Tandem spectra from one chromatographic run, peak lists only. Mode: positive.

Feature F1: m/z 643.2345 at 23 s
139.038 / 40
151.041 / 16
153.016 / 11
158.081 / 30
163.038 / 26
175.107 / 66
181.049 / 100
182.051 / 8
205.049 / 78
217.051 / 12
229.047 / 10
235.060 / 35
236.066 / 10
247.061 / 36
265.072 / 24
283.080 / 78
284.084 / 12
301.091 / 95
302.093 / 13
313.066 / 10
331.083 / 9
349.093 / 9

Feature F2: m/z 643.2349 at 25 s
139.037 / 100
153.016 / 20
158.082 / 32
163.039 / 50
175.106 / 60
181.049 / 87
182.054 / 10
205.049 / 82
206.054 / 13
235.060 / 32
247.059 / 38
265.070 / 48
281.065 / 19
283.081 / 59
301.093 / 50
302.092 / 13
303.106 / 17
331.078 / 15
349.097 / 15
373.090 / 23
415.108 / 12
433.114 / 11

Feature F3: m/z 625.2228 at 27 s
158.080 / 1
175.108 / 2
217.049 / 2
283.080 / 1
331.954 / 2
351.961 / 1
393.970 / 3
413.974 / 2
415.972 / 2
455.986 / 2
475.993 / 4
477.988 / 5
540.006 / 13
541.009 / 2
558.016 / 4
622.029 / 100
623.031 / 23

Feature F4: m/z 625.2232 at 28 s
139.038 / 1
158.082 / 1
175.107 / 2
217.048 / 2
283.080 / 1
331.952 / 1
351.960 / 1
393.971 / 3
413.976 / 2
415.972 / 2
455.987 / 2
475.993 / 3
477.988 / 5
540.005 / 13
541.009 / 2
558.017 / 4
622.029 / 100
623.032 / 23

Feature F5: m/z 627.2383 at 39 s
103.035 / 6
123.045 / 8
139.037 / 12
151.040 / 8
158.081 / 12
163.040 / 19
175.108 / 22
181.049 / 34
205.051 / 28
206.056 / 6
217.050 / 5
235.061 / 20
236.064 / 7
247.060 / 19
265.068 / 7
283.082 / 18
301.090 / 42
457.985 / 6
542.014 / 10
623.041 / 7
624.033 / 100
625.039 / 20

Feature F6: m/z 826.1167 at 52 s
146.058 / 2
188.070 / 27
189.073 / 4
205.098 / 12
206.101 / 2
477.986 / 1
540.010 / 1
622.029 / 100
623.033 / 16
624.032 / 3

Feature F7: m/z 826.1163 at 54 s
146.060 / 2
188.070 / 27
189.074 / 6
203.056 / 1
205.096 / 13
206.104 / 2
540.005 / 3
622.028 / 100
623.030 / 16
624.040 / 2

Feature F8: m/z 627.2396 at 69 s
123.043 / 9
139.037 / 9
147.045 / 5
151.038 / 6
163.038 / 10
165.052 / 6
175.105 / 13
181.049 / 19
182.053 / 6
205.048 / 19
235.059 / 10
247.057 / 10
265.071 / 8
283.077 / 22
284.082 / 6
301.091 / 33
302.096 / 9
541.015 / 6
542.016 / 9
560.018 / 5
624.034 / 100
625.040 / 16

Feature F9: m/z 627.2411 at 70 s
123.041 / 6
139.038 / 5
151.040 / 5
158.081 / 6
163.038 / 12
175.107 / 10
181.049 / 11
205.047 / 16
206.050 / 7
235.060 / 17
247.058 / 14
265.064 / 5
283.081 / 15
301.091 / 22
302.095 / 6
457.994 / 7
477.990 / 5
542.004 / 8
623.029 / 14
624.034 / 100
625.033 / 18

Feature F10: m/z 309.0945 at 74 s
139.040 / 11
166.084 / 100
167.089 / 6
184.093 / 10

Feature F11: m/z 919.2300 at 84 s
139.038 / 73
140.042 / 6
151.038 / 8
152.043 / 1
163.039 / 2
169.049 / 8
181.049 / 12
182.052 / 1
289.070 / 9
290.073 / 1
307.081 / 100
308.084 / 18
309.086 / 2

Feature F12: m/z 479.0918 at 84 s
139.039 / 100
140.042 / 10
163.040 / 6
198.993 / 4
206.998 / 4
213.009 / 4
225.005 / 10
239.025 / 4
243.017 / 15
261.028 / 11
289.072 / 3
301.004 / 3
319.013 / 4
326.053 / 3
337.022 / 7
345.030 / 11
363.038 / 21
364.043 / 5
375.038 / 4
381.051 / 12
382.050 / 5
393.047 / 5

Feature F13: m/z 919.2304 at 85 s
139.038 / 73
140.042 / 7
151.038 / 11
163.039 / 2
169.049 / 8
181.049 / 10
182.051 / 2
289.071 / 9
290.074 / 2
307.081 / 100
308.085 / 18
309.087 / 2

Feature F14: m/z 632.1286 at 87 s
127.038 / 3
139.038 / 100
140.042 / 15
151.037 / 3
163.042 / 7
169.047 / 7
181.051 / 6
243.013 / 4
263.038 / 5
289.073 / 7
307.082 / 32
308.082 / 4
326.049 / 4
329.063 / 72
330.071 / 10
335.062 / 10
344.062 / 4
347.071 / 6
363.040 / 13
381.046 / 6
393.049 / 5
531.080 / 3

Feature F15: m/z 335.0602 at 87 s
119.048 / 21
139.039 / 13
147.043 / 100
165.057 / 5

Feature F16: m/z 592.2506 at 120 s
139.035 / 3
177.056 / 17
178.059 / 3
195.086 / 3
205.050 / 32
217.051 / 2
237.029 / 2
250.107 / 100
251.110 / 14
252.111 / 3
262.108 / 7
263.111 / 2
309.060 / 2
324.105 / 3
327.084 / 8
328.090 / 1
355.077 / 5
400.083 / 1
400.142 / 16
401.145 / 3
418.148 / 9
419.152 / 2

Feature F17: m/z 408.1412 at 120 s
138.065 / 6
144.036 / 13
149.082 / 7
153.042 / 12
166.044 / 22
175.050 / 18
194.081 / 14
195.059 / 9
195.086 / 12
196.050 / 6
204.062 / 19
210.077 / 14
217.070 / 42
223.068 / 18
232.071 / 96
235.081 / 8
241.076 / 100
251.045 / 6
269.056 / 11
273.051 / 11
287.064 / 15
320.105 / 31

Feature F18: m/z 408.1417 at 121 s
144.036 / 11
153.041 / 11
166.045 / 27
175.050 / 15
194.079 / 12
195.057 / 8
195.087 / 13
196.048 / 6
201.071 / 6
204.062 / 24
210.076 / 9
217.069 / 49
223.066 / 11
232.072 / 100
233.073 / 6
235.079 / 10
241.076 / 96
251.045 / 6
269.056 / 9
273.049 / 8
287.066 / 15
320.107 / 31

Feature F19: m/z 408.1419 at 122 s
138.065 / 4
144.036 / 14
149.082 / 4
153.042 / 10
166.045 / 20
175.050 / 13
194.079 / 12
195.057 / 8
195.088 / 12
196.049 / 5
204.061 / 21
210.076 / 8
217.069 / 51
223.067 / 13
232.072 / 87
235.079 / 12
241.076 / 100
251.044 / 4
269.056 / 10
273.050 / 8
287.067 / 14
320.107 / 27

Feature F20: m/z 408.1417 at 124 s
138.066 / 6
144.036 / 16
149.082 / 5
153.042 / 15
166.045 / 27
175.049 / 16
194.080 / 13
195.057 / 7
195.087 / 17
196.048 / 7
204.062 / 28
210.077 / 12
217.069 / 48
223.066 / 11
232.072 / 96
235.079 / 12
241.077 / 100
251.045 / 4
269.055 / 11
273.051 / 10
287.066 / 14
320.107 / 29

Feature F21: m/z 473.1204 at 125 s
84.961 / 44
102.970 / 8
120.978 / 4
153.016 / 5
195.086 / 11
251.047 / 4
269.053 / 4
279.039 / 23
283.062 / 4
297.001 / 4
297.050 / 74
298.054 / 9
301.078 / 4
315.062 / 100
316.066 / 9

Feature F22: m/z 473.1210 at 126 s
84.960 / 41
102.971 / 10
163.036 / 4
195.084 / 12
279.038 / 22
287.065 / 6
297.050 / 81
298.051 / 10
315.061 / 100
316.062 / 10
317.058 / 4

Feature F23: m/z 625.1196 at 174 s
331.954 / 1
351.959 / 1
393.969 / 3
413.977 / 2
415.973 / 2
455.986 / 2
475.992 / 3
477.990 / 5
540.005 / 12
541.008 / 2
558.018 / 5
622.029 / 100
623.032 / 21

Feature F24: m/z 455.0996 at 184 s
123.041 / 8
139.039 / 100
140.043 / 6
147.045 / 6
151.040 / 6
163.039 / 12
165.018 / 6
179.003 / 8
179.033 / 9
181.048 / 8
183.028 / 12
191.031 / 5
193.054 / 5
215.071 / 5
216.071 / 6
221.043 / 10
233.044 / 8
245.033 / 6
273.079 / 5
333.056 / 5
347.044 / 9
365.054 / 14

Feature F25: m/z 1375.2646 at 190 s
139.039 / 100
140.042 / 8
151.039 / 23
152.042 / 2
153.018 / 7
163.039 / 2
181.049 / 1
271.059 / 1
289.070 / 39
290.073 / 6
291.075 / 1
307.081 / 10
308.084 / 2
321.060 / 1
459.093 / 43
460.096 / 10
461.097 / 2

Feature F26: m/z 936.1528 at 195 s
139.038 / 28
151.040 / 4
153.016 / 4
163.038 / 3
289.071 / 9
290.071 / 2
307.083 / 3
311.051 / 4
345.026 / 3
459.087 / 3
473.105 / 3
477.053 / 2
481.074 / 100
482.080 / 18
483.076 / 4
685.075 / 4
767.120 / 2

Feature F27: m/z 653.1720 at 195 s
138.066 / 4
139.039 / 17
195.087 / 100
196.087 / 15

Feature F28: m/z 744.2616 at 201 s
139.037 / 4
153.019 / 4
163.038 / 3
177.054 / 11
189.053 / 3
205.050 / 25
206.054 / 4
217.050 / 5
238.107 / 3
250.107 / 100
251.111 / 17
262.107 / 60
263.110 / 9
264.115 / 2
285.133 / 4
287.055 / 2
327.087 / 5
355.084 / 4
400.139 / 21
401.142 / 7
570.160 / 17
571.164 / 7

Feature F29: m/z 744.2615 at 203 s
139.039 / 7
153.019 / 6
175.108 / 3
177.055 / 13
179.036 / 3
205.049 / 31
206.052 / 4
217.047 / 5
238.108 / 5
250.107 / 100
251.111 / 15
262.107 / 57
263.109 / 12
287.052 / 4
289.070 / 4
327.090 / 5
355.084 / 4
356.082 / 3
400.139 / 22
401.142 / 4
570.161 / 25
571.165 / 8

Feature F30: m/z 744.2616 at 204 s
139.038 / 3
163.039 / 2
177.054 / 14
178.058 / 2
189.053 / 4
205.049 / 32
206.052 / 4
217.049 / 6
229.048 / 2
238.107 / 4
250.107 / 100
251.110 / 15
252.112 / 2
262.107 / 63
263.110 / 11
327.086 / 5
355.082 / 3
400.140 / 21
401.143 / 6
418.149 / 2
570.161 / 19
571.165 / 7

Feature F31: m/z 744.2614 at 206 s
139.039 / 5
153.017 / 4
163.039 / 2
177.054 / 13
189.054 / 4
205.049 / 32
206.052 / 4
217.049 / 7
229.049 / 2
238.107 / 3
250.107 / 100
251.111 / 16
252.112 / 2
262.106 / 50
263.110 / 9
327.086 / 4
355.082 / 5
400.139 / 16
401.144 / 6
425.084 / 2
570.160 / 10
571.163 / 5

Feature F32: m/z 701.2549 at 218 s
139.041 / 4
158.082 / 5
175.108 / 13
177.054 / 19
189.053 / 6
205.050 / 49
217.051 / 8
223.061 / 5
235.059 / 9
250.107 / 100
251.107 / 15
262.106 / 58
263.109 / 11
313.074 / 5
327.087 / 5
355.081 / 7
383.085 / 4
400.137 / 17
401.147 / 6
433.116 / 7
570.159 / 12
571.164 / 7

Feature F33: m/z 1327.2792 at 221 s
123.044 / 100
124.047 / 7
139.038 / 14
140.042 / 1
151.039 / 20
152.042 / 2
153.018 / 10
165.053 / 2
255.064 / 1
273.075 / 36
274.080 / 5
291.086 / 19
292.089 / 3
305.065 / 1
317.064 / 1
443.097 / 41
444.102 / 11
445.107 / 2

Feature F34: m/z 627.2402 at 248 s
139.039 / 13
153.018 / 9
163.035 / 6
165.054 / 7
167.037 / 9
205.048 / 44
206.047 / 7
219.100 / 13
417.976 / 5
479.992 / 6
542.008 / 11
623.028 / 6
624.034 / 100
625.031 / 20
625.232 / 14
627.242 / 74

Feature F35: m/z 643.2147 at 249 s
123.043 / 72
124.047 / 6
129.102 / 8
139.038 / 7
149.058 / 47
153.018 / 9
158.080 / 31
159.081 / 6
165.054 / 100
166.057 / 8
175.107 / 85
176.110 / 7
177.056 / 32
178.057 / 6
243.134 / 6
299.093 / 14
300.093 / 6
317.101 / 45
318.104 / 12
469.111 / 25
470.116 / 5
641.336 / 7

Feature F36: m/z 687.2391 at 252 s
123.043 / 3
139.039 / 31
140.041 / 6
151.039 / 9
153.017 / 4
158.081 / 5
163.039 / 9
175.106 / 10
193.085 / 100
194.090 / 14
205.088 / 9
319.080 / 5
331.075 / 3
343.118 / 5

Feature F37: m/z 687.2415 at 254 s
139.039 / 26
147.041 / 5
151.038 / 7
153.019 / 9
158.080 / 17
165.055 / 6
175.107 / 17
193.086 / 100
194.089 / 15
205.085 / 12
289.255 / 6
307.261 / 8
343.115 / 6

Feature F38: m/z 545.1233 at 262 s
120.053 / 5
139.041 / 6
147.044 / 100
148.046 / 15
158.997 / 6
219.017 / 17
237.027 / 10
257.032 / 5
273.024 / 6
287.044 / 6
291.040 / 5
293.045 / 5
303.053 / 9
347.066 / 12
365.074 / 30
366.075 / 8
394.098 / 5
395.028 / 9
491.117 / 11
509.119 / 6

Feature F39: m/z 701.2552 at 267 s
123.045 / 6
130.050 / 4
139.038 / 78
147.044 / 9
151.040 / 24
152.041 / 6
153.017 / 10
158.081 / 10
163.039 / 20
164.041 / 4
175.108 / 24
207.102 / 100
208.103 / 15
219.098 / 16
273.071 / 5
301.070 / 20
319.081 / 17
320.088 / 5
321.060 / 5
357.134 / 11
471.086 / 7
527.150 / 5

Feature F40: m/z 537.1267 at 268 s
139.038 / 6
147.044 / 100
148.047 / 11
151.039 / 5
153.015 / 6
201.006 / 6
203.023 / 6
219.020 / 14
237.030 / 10
255.067 / 5
256.069 / 7
287.049 / 7
347.063 / 12
361.017 / 6
365.073 / 20
379.035 / 6
491.105 / 15

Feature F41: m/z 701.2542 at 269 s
139.039 / 58
140.042 / 8
151.039 / 22
153.016 / 7
158.082 / 12
163.039 / 21
165.056 / 6
175.108 / 11
207.101 / 100
208.104 / 12
219.103 / 15
273.073 / 5
301.073 / 15
302.075 / 5
319.080 / 15
357.134 / 11
471.089 / 6
527.154 / 5
699.194 / 4

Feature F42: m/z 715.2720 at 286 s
129.102 / 4
139.038 / 100
140.038 / 9
151.039 / 20
153.017 / 5
158.079 / 7
163.038 / 26
165.054 / 11
175.107 / 23
176.111 / 7
181.048 / 4
221.117 / 98
222.119 / 19
233.116 / 23
234.121 / 5
245.113 / 4
301.068 / 6
302.074 / 3
319.083 / 13
371.150 / 14
372.155 / 5
541.168 / 6

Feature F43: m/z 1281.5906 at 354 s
305.085 / 11
343.065 / 21
344.073 / 6
625.158 / 100
626.160 / 26
627.173 / 10
659.137 / 6
679.413 / 34
680.420 / 17
681.419 / 5
1281.590 / 79

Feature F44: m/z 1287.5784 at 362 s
305.087 / 11
343.066 / 15
344.062 / 5
417.313 / 5
419.337 / 5
437.342 / 5
497.362 / 5
535.375 / 5
625.160 / 100
626.160 / 16
627.162 / 6
685.406 / 14
686.400 / 7
687.427 / 5
1283.618 / 7
1287.578 / 63

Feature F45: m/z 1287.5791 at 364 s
163.059 / 6
191.181 / 5
229.155 / 4
263.168 / 5
305.089 / 14
343.064 / 11
417.314 / 6
419.329 / 5
435.324 / 7
436.330 / 4
453.339 / 4
479.352 / 4
535.377 / 6
553.387 / 4
554.384 / 3
625.158 / 100
626.163 / 21
627.161 / 10
681.436 / 4
685.406 / 16
686.403 / 6
1287.577 / 48

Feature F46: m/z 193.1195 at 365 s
83.062 / 8
107.050 / 5
109.039 / 5
110.071 / 24
123.042 / 20
135.044 / 4
138.066 / 100
139.072 / 5

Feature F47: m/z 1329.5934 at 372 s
131.048 / 8
229.152 / 5
299.073 / 5
305.086 / 11
343.062 / 13
435.317 / 4
438.345 / 4
535.379 / 4
625.158 / 100
626.160 / 22
627.165 / 9
659.138 / 4
727.420 / 36
728.427 / 15
729.424 / 4
1329.587 / 68

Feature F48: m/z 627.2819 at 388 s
184.074 / 3
333.954 / 3
494.226 / 3
567.263 / 15
568.265 / 6
624.031 / 28
625.036 / 7
627.282 / 100

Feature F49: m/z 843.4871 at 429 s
184.071 / 48
273.184 / 6
313.274 / 6
535.289 / 6
549.266 / 6
841.458 / 5
843.485 / 100

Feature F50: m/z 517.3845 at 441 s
514.360 / 5
515.299 / 5
515.370 / 27
517.389 / 100

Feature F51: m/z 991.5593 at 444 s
184.073 / 6
313.263 / 4
697.349 / 6
991.562 / 100

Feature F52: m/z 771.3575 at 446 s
184.073 / 13
509.386 / 7
515.116 / 9
516.128 / 4
583.248 / 16
609.453 / 20
610.450 / 8
611.464 / 9
771.361 / 100

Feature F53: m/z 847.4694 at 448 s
145.100 / 1
184.074 / 6
185.077 / 1
273.184 / 2
275.201 / 2
291.194 / 1
313.273 / 4
365.233 / 2
535.282 / 1
551.286 / 1
591.230 / 4
592.233 / 1
603.474 / 1
659.367 / 3
661.471 / 1
685.415 / 2
686.416 / 1
843.489 / 2
844.487 / 2
845.502 / 24
847.468 / 100

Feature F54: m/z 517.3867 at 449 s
399.295 / 3
479.310 / 4
497.337 / 3
514.357 / 5
515.369 / 40
517.387 / 100

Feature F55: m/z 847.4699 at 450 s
184.073 / 8
185.076 / 1
273.185 / 1
275.204 / 1
291.203 / 2
313.273 / 6
314.284 / 1
365.232 / 4
366.230 / 1
535.289 / 5
536.292 / 1
551.283 / 2
585.448 / 1
591.229 / 5
592.234 / 3
603.458 / 2
659.359 / 4
685.415 / 2
844.484 / 2
844.530 / 1
845.502 / 42
847.466 / 100

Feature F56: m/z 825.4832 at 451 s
125.098 / 10
184.073 / 100
185.080 / 5
189.111 / 11
227.125 / 36
228.131 / 7
239.233 / 10
245.138 / 47
246.143 / 9
313.272 / 74
314.282 / 9
483.368 / 35
484.369 / 15
804.527 / 5
812.550 / 5
822.541 / 5

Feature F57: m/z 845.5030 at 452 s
184.071 / 34
273.182 / 5
289.176 / 4
291.189 / 4
313.268 / 7
365.233 / 7
535.286 / 6
551.274 / 8
567.277 / 5
591.227 / 6
603.457 / 6
843.487 / 12
845.503 / 100

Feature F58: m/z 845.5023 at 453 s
184.072 / 26
185.076 / 4
291.195 / 5
313.277 / 12
333.206 / 3
365.234 / 4
535.292 / 11
536.295 / 6
551.283 / 8
587.480 / 5
603.456 / 5
843.496 / 14
845.504 / 100

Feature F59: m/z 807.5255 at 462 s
119.086 / 4
124.998 / 5
133.102 / 5
184.073 / 100
185.074 / 4
273.186 / 5
275.202 / 12
293.209 / 4
333.240 / 4
335.259 / 32
336.263 / 8
367.242 / 5
609.462 / 4
627.463 / 6
628.462 / 4
786.535 / 4
788.540 / 5
804.538 / 8
805.547 / 11

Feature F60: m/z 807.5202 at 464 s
125.000 / 5
159.117 / 4
175.148 / 4
184.072 / 100
185.076 / 11
257.186 / 4
275.197 / 14
293.213 / 4
335.260 / 19
336.263 / 8
349.236 / 9
367.248 / 8
609.457 / 8
625.451 / 5
627.465 / 5
776.513 / 5

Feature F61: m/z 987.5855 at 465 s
983.556 / 5
984.552 / 11
985.569 / 29
987.586 / 100

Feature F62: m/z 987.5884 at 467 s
313.273 / 3
659.352 / 4
731.339 / 4
983.554 / 5
984.577 / 7
985.573 / 35
987.588 / 100

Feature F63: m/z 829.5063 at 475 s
184.074 / 24
313.276 / 5
507.395 / 3
535.287 / 15
536.281 / 2
645.464 / 4
769.458 / 4
826.525 / 2
829.507 / 100

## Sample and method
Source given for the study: food metagenome
Instrument: maXis
Sample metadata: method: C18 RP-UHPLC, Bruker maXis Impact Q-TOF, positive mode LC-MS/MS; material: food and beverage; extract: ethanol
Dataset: Global Foodomics dataset 3500
